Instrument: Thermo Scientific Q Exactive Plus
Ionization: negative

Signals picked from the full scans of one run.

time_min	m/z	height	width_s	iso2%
5.61	316.1879	3.3e5	4	-
5.61	267.1291	2.5e5	4	-
5.61	286.1775	2.2e5	4	-
5.61	330.2037	1.2e5	7	-
5.63	358.1986	4.0e5	5	-
5.63	354.0833	3.7e5	19	-
5.63	387.0394	1.4e5	3	-
5.63	326.2088	1.2e5	4	-
5.64	287.1503	1.1e5	7	-
5.66	243.1239	1.1e6	7	1
5.66	304.1040	8.7e5	4	2
5.66	263.1039	6.4e5	4	-
5.66	202.9973	6.3e5	8	-
5.66	306.1195	1.0e5	5	-
5.66	211.0249	1.3e5	3	-
5.67	112.9857	6.1e5	47	-
5.67	261.1247	3.5e5	30	-
5.67	233.0069	2.0e5	4	-
5.67	457.1141	1.2e5	4	-
5.68	177.0195	2.0e5	4	-
5.68	249.9971	1.1e5	3	-
5.69	391.1373	1.3e5	3	-
5.69	395.1924	1.1e5	4	-
5.70	229.0984	9.3e5	3	-
5.70	353.1456	3.9e5	3	3
5.70	300.1931	2.1e5	5	-
5.71	356.1466	9.9e4	10	-
5.73	211.0615	5.5e5	3	-
5.78	369.0289	1.0e6	3	4
5.80	344.1830	4.6e5	4	-
5.80	253.0358	2.5e5	3	-
5.80	137.0244	1.2e5	4	-
5.81	593.1516	2.9e5	5	8
5.83	304.1040	7.8e5	3	2
5.83	264.0915	1.1e5	4	-
5.83	687.2871	4.1e5	4	9
5.83	363.1200	1.5e5	3	-
5.83	309.1558	9.9e4	5	-
5.84	387.1662	7.3e5	3	3
5.84	450.1619	1.2e5	3	-
5.84	332.1255	1.0e5	3	-
5.85	361.0933	9.7e4	6	-
5.86	336.1203	9.3e4	3	-
5.87	475.2398	9.7e4	8	-
5.88	307.0860	1.9e5	4	-
5.88	261.0884	9.6e4	4	-
5.89	201.1135	6.8e5	3	-
5.89	367.2128	3.3e5	3	-
5.89	326.2088	1.6e5	4	-
5.90	423.1777	1.2e5	8	-
5.92	421.1368	9.1e4	3	-
5.92	358.1986	2.2e5	6	-
5.93	347.0774	5.5e5	3	2
5.93	157.0507	1.5e5	4	-
5.94	405.2245	1.4e5	7	-
5.95	579.1512	5.2e5	2	-
5.95	357.0595	3.7e5	3	-
5.95	581.1670	3.7e5	3	-
5.95	374.0883	3.5e5	3	-
5.95	325.0487	2.4e5	3	34
5.95	247.5443	1.5e5	4	-
5.95	379.1038	1.2e5	4	-
5.95	388.9967	1.1e5	3	-
5.95	403.0649	1.0e5	3	-
5.95	163.0436	9.6e4	4	-
5.96	385.0599	1.3e5	3	-
5.96	490.1948	1.1e5	18	-
5.98	323.1251	5.4e5	4	-
5.98	675.2876	1.1e5	4	-
5.98	446.1883	9.8e4	4	-
5.99	431.1924	3.9e5	4	4
5.99	448.1825	1.5e5	4	-
5.99	285.1711	1.2e5	4	-
6.00	229.0984	3.3e5	4	-
6.00	343.0403	2.0e5	3	-
6.02	243.1716	6.8e5	3	-
6.02	687.2873	9.9e4	3	-
6.03	254.1038	1.5e5	3	-
6.03	300.0993	9.2e4	3	-
6.03	172.0981	4.2e5	5	-
6.03	511.0556	2.7e5	3	-
6.03	328.2246	1.1e5	3	-
6.04	112.9856	6.7e5	19	-
6.04	365.0881	1.1e5	4	-
6.05	319.0825	1.4e5	4	-
6.07	405.0806	2.9e5	3	-
6.07	385.1144	1.2e5	3	-
6.07	389.1822	9.5e4	6	-
6.08	327.0643	1.1e6	3	35
6.08	359.0751	5.3e5	4	-
6.08	381.1193	3.4e5	3	-
6.08	391.0125	2.3e5	4	12
6.08	313.0695	2.3e5	4	-
6.08	422.2048	2.2e5	3	-
6.08	241.1085	2.2e5	3	-
6.08	389.0648	2.1e5	4	-
6.08	606.2421	1.9e5	5	-
6.08	735.1569	1.7e5	5	12
6.08	605.1646	1.6e5	3	-
6.08	619.1585	1.5e5	3	-
6.08	123.0450	1.4e5	2	-
6.08	581.1669	1.4e5	3	-
6.08	470.2259	1.2e5	8	-
6.08	646.1782	1.2e5	2	-
6.08	350.0706	1.1e5	3	-
6.08	459.2099	1.0e5	3	-
6.08	390.0045	8.9e4	4	-
6.09	397.1717	4.2e5	3	-
6.09	433.1731	2.2e5	22	-
6.09	573.2344	1.2e5	4	-
6.10	577.1353	4.2e5	5	7
6.10	278.1071	1.5e5	3	-
6.11	241.1195	1.8e5	4	-
6.13	643.2972	2.8e5	3	9
6.13	131.0666	9.6e4	6	-
6.14	227.1291	6.6e5	4	-
6.14	269.1033	1.4e5	3	-
6.15	519.2661	1.1e5	9	-
6.16	593.1514	6.5e5	4	6
6.16	283.0462	3.9e5	3	-
6.16	167.0350	1.3e5	3	-
6.16	469.0811	9.2e4	3	-
6.18	319.0462	7.4e5	4	2
6.18	294.0987	3.4e5	3	-
6.18	473.2243	1.8e5	4	-
6.18	382.0420	1.5e5	4	-
6.19	260.1142	1.2e5	3	-
6.20	112.9856	7.0e5	16	-
6.20	172.0981	5.1e5	4	-
6.20	277.1560	1.2e5	3	-
6.21	441.0130	2.0e5	3	92
6.21	461.9970	1.2e5	4	10
6.22	657.2767	5.6e5	4	9
6.22	458.0032	4.1e5	4	92
6.22	300.1356	2.0e5	10	-
6.22	262.1121	1.6e5	3	-
6.22	321.0982	1.1e5	3	-
6.23	273.0884	1.9e5	3	-
6.23	221.0457	1.1e5	4	-
6.23	511.0554	1.7e5	3	-
6.23	348.1488	1.4e5	4	-
6.23	230.9963	9.2e4	4	-
6.24	85.0659	2.5e5	3	-
6.24	199.0589	2.4e5	5	-
6.24	350.1639	1.3e5	3	-
6.24	216.0491	1.2e5	4	-
6.25	387.1663	2.9e5	3	-
6.25	390.1309	1.9e5	3	-
6.25	363.1090	1.1e5	3	-
6.26	357.2146	2.0e5	3	-
6.26	206.0825	2.4e5	4	-
6.28	541.2295	1.9e5	3	-
6.28	201.1135	1.4e5	4	-
6.28	563.1409	1.6e5	9	-
6.30	330.2039	1.7e5	3	-
6.30	385.1145	1.2e5	3	-
6.31	249.0884	2.1e5	3	-
6.31	328.2246	1.8e5	4	-
6.31	381.1921	9.7e4	7	-
6.32	392.1832	1.5e5	4	-
6.32	490.2144	1.4e5	3	-
6.32	313.0570	1.3e5	3	-
6.32	541.1933	1.2e5	3	-
6.34	377.1357	3.9e5	3	3
6.34	344.1288	2.8e5	3	-
6.34	227.1041	1.3e5	3	-
6.34	300.1931	1.4e5	4	-
6.34	367.0132	1.2e5	3	-
6.35	146.9661	1.8e5	26	-
6.37	594.2423	1.2e5	3	-
6.37	363.1090	9.7e4	3	-
6.37	349.0933	8.9e4	3	-
6.38	190.0512	1.6e5	4	-
6.38	615.3022	8.9e4	3	-
6.39	577.1357	1.6e5	6	-
6.40	429.1038	1.8e5	4	-
6.40	344.2194	9.5e4	4	-
6.41	366.1197	2.9e5	3	-
6.41	385.2460	1.2e5	4	-
6.41	625.1411	6.4e5	4	7
6.41	371.0986	4.0e5	3	3
6.41	164.0719	2.3e5	3	-
6.41	295.1190	2.0e5	3	-
6.41	207.0777	1.4e5	4	-
6.43	465.2720	4.5e5	3	4
6.43	378.1673	4.1e5	4	-
6.43	277.1560	1.6e5	3	-
6.44	441.1980	3.1e5	3	-
6.44	353.0340	1.1e5	3	-
6.44	563.2925	9.9e4	10	-
6.47	357.2147	5.0e5	5	-
6.47	307.1401	2.3e5	3	-
6.47	319.0460	1.2e5	3	-
6.49	287.0563	1.1e6	3	2
6.49	517.2504	3.0e5	4	8
6.49	227.1291	1.7e5	6	-
6.49	819.3534	1.3e5	3	11
6.49	350.0519	9.0e4	3	-
6.50	392.1830	1.6e5	6	-
6.50	595.1306	1.2e5	3	-
6.51	230.1034	7.6e5	4	-
6.51	207.0663	3.4e5	4	-
6.51	497.2393	2.8e5	4	5
6.51	212.0930	1.7e5	4	-
6.51	467.1670	1.0e5	2	-
6.53	195.1027	3.2e5	4	-
6.53	470.2042	3.1e5	4	-
6.53	261.0745	1.8e5	4	-
6.53	201.1134	1.3e5	5	-
6.54	302.0881	9.1e5	4	-
6.54	112.9856	8.0e5	36	-
6.54	172.0980	2.9e5	4	-
6.54	687.1927	1.2e5	3	-
6.54	671.1982	1.0e5	4	-
6.55	159.0663	8.8e5	4	-
6.55	493.0988	7.5e5	3	-
6.55	288.1090	3.9e5	7	-
6.55	293.1005	2.3e5	7	-
6.55	451.2337	2.2e5	2	-
6.55	483.0700	2.2e5	3	31
6.55	472.1838	2.2e5	15	6
6.55	314.2086	1.2e5	4	-
6.55	673.2138	1.1e5	3	-
6.55	310.1298	1.1e5	7	-
6.55	532.1096	1.0e5	3	-
6.56	383.0443	4.3e5	3	-
6.56	330.2036	2.0e5	3	-
6.56	372.2141	1.3e5	4	-
6.57	273.0770	9.4e4	6	-
6.59	498.2573	2.0e5	5	-
6.59	371.2301	1.3e5	5	-
6.60	300.1930	3.6e5	3	-
6.60	530.2835	9.9e4	3	-
6.61	514.2884	3.3e5	3	-
6.61	534.2405	1.7e5	3	-
6.61	247.1189	1.1e5	4	-
6.63	189.0770	3.9e5	3	-
6.63	429.1040	3.8e5	3	-
6.63	801.2115	9.8e4	3	-
6.63	403.1611	2.3e5	4	-
6.63	319.0461	9.3e4	3	-
6.64	161.0820	2.0e5	3	-
6.64	643.3308	1.1e5	3	-
6.66	275.1039	1.0e5	3	-
6.66	577.1348	1.0e5	5	-
6.67	609.1461	1.5e5	3	-
6.68	485.2241	3.3e5	7	-
6.68	486.2569	1.8e5	4	-
6.68	207.0121	1.1e5	3	-
6.68	317.0667	2.8e5	3	-
6.68	344.2191	2.0e5	3	-
6.68	439.1822	1.0e5	3	-
6.69	613.2850	8.2e5	3	9
6.69	358.1984	3.0e5	3	-
6.69	373.1770	1.3e5	8	-
6.69	607.3186	1.3e5	7	10
6.69	725.2639	1.1e5	3	-
6.70	1051.5161	3.4e5	3	21
6.70	593.2215	3.3e5	3	7
6.70	277.1559	2.9e5	7	-
6.70	957.3769	2.7e5	3	20
6.70	357.2145	2.2e5	4	-
6.70	610.2120	1.1e5	4	-
6.70	1073.4786	1.1e5	2	-
6.70	625.1584	1.1e5	3	16
6.72	330.1382	1.4e5	3	-
6.72	175.0976	1.3e5	4	-
6.72	372.2137	1.1e5	6	-
6.72	532.2448	1.8e5	3	-
6.72	383.0445	1.3e5	3	-
6.72	304.1039	9.8e4	3	-
6.72	197.1185	9.4e4	3	-
6.74	530.2544	1.7e5	3	-
6.74	345.0981	1.1e5	7	-
6.75	593.1515	5.7e5	4	7
6.75	330.2037	2.6e5	3	-
6.75	371.2189	1.5e5	3	-
6.75	547.2974	1.3e5	3	-
6.75	656.1469	8.9e4	4	-
6.76	561.2766	4.6e5	3	6
6.76	439.2079	9.5e4	4	-
6.77	719.1619	3.6e5	4	10
6.77	367.0131	3.1e5	4	4
6.77	202.1087	1.8e5	4	-
6.78	395.1712	1.2e5	3	-
6.79	164.0719	1.1e5	5	-
6.79	217.1083	9.8e5	4	-
6.79	250.0723	1.8e5	4	-
6.79	313.0681	1.1e5	3	-
6.82	577.1565	4.6e5	3	6
6.82	403.1611	2.3e5	3	-
6.82	544.1466	1.1e5	3	-
6.83	165.0558	8.2e5	3	-
6.84	300.1931	2.9e5	4	-
6.84	146.9660	2.2e5	11	-
6.85	337.1772	3.1e5	4	-
6.85	314.2088	9.6e4	4	-
6.86	401.2408	1.2e5	3	-
6.86	269.1032	5.4e5	4	-
6.88	202.1086	1.9e5	3	-
6.88	771.2000	1.2e5	3	-
6.88	578.2657	1.6e5	3	-
6.89	529.2499	3.5e5	7	-
6.90	321.1456	4.9e5	6	-
6.90	583.3096	2.1e5	3	-
6.91	246.0885	3.6e5	4	-
6.91	203.0826	2.0e5	4	-
6.91	607.1303	1.8e5	3	-
6.91	184.0979	1.2e5	3	-
6.92	516.0760	1.3e5	12	-
6.92	275.0927	1.2e5	3	-
6.94	303.0874	6.0e5	4	-
6.94	447.0931	4.8e5	4	5
6.94	173.0819	4.3e5	4	-
6.94	167.0349	2.8e5	4	-
6.94	377.0992	2.5e5	5	-
6.94	491.1776	1.8e5	2	-
6.94	320.1537	1.3e5	4	-
6.94	651.3439	1.2e5	9	-
6.95	1045.4323	4.2e5	3	20
6.95	676.2818	2.5e5	4	-
6.95	491.2512	1.3e5	3	-
6.96	358.1982	3.8e5	4	-
6.96	342.2396	2.0e5	3	-
6.96	380.9925	1.0e5	4	-
6.97	456.2170	5.9e5	4	-
6.97	486.2574	3.7e5	3	-
6.97	691.2587	1.3e5	4	-
6.98	529.0750	1.6e5	5	-
6.98	521.0938	1.1e5	5	-
6.99	499.0857	9.8e5	10	8
6.99	926.2526	6.2e5	4	14
6.99	95.9141	5.9e5	4	-
6.99	195.0662	4.6e5	4	-
6.99	749.1573	3.5e5	4	-
6.99	545.0917	3.2e5	4	-
6.99	467.0741	2.8e5	4	-
6.99	96.0256	2.7e5	4	-
6.99	531.0228	2.6e5	9	-
6.99	95.9124	2.2e5	4	-
6.99	899.2321	2.0e5	4	40
6.99	490.0805	1.8e5	5	-
6.99	549.0351	1.6e5	5	-
6.99	721.1886	1.6e5	10	-
6.99	576.0211	1.2e5	9	-
6.99	684.1572	1.2e5	3	-
7.00	317.0302	1.1e6	4	3
7.00	913.4023	1.0e6	3	17
7.00	597.1614	7.1e5	3	10
7.00	591.3231	2.9e5	5	-
7.00	107.7759	2.8e5	5	-
7.00	443.1737	2.7e5	3	-
7.00	97.4391	2.3e5	3	-
7.00	885.2373	2.2e5	4	-
7.00	252.0514	2.0e5	4	-
7.00	430.7992	1.5e5	3	-
7.00	431.3898	1.5e5	6	-
7.00	283.0607	1.4e5	4	-
7.00	696.1933	1.0e5	5	-
7.00	96.0239	9.5e4	4	-
7.01	605.3025	5.9e5	4	-
7.01	311.0548	2.8e5	6	-
7.01	544.2390	2.1e5	3	-
7.01	647.3061	1.6e5	3	-
7.01	430.1455	1.1e5	3	-
7.02	147.0451	5.7e5	4	-
7.02	119.0501	2.3e5	4	-
7.02	1079.7785	1.4e5	2	-
7.02	441.1211	1.2e5	2	-
7.02	619.1421	1.0e5	4	-
7.03	225.0769	3.9e5	3	-
7.03	367.0128	2.0e5	3	-
7.03	562.1799	9.2e4	6	-
7.04	291.1450	8.9e4	3	-
7.08	225.1135	2.7e5	4	-
7.08	619.2822	8.9e4	9	-
7.09	246.0774	2.0e5	3	-
7.10	463.0884	3.4e5	3	5
7.10	327.0837	2.0e5	3	-
7.10	446.1127	1.1e5	3	-
7.10	408.1889	9.3e4	3	-
7.12	456.2144	1.4e5	3	-
7.13	467.1673	3.3e5	3	4
7.13	567.1356	1.9e5	3	7
7.13	622.2929	1.7e5	3	-
7.14	206.0824	2.9e5	4	-
7.14	403.1612	2.7e5	3	-
7.14	379.1612	1.6e5	3	-
7.16	346.1332	2.1e5	4	-
7.17	383.0080	5.7e5	4	3
7.18	334.1775	2.3e5	4	-
7.20	573.2767	2.5e5	10	-
7.20	607.1309	2.2e5	4	8
7.21	368.0989	1.8e5	3	-
7.21	537.1253	1.3e5	4	-
7.22	635.3496	7.2e5	3	7
7.22	431.2221	2.3e5	3	-
7.22	652.3398	2.0e5	3	8
7.22	330.1383	9.0e4	3	-
7.24	649.3290	5.8e5	3	7
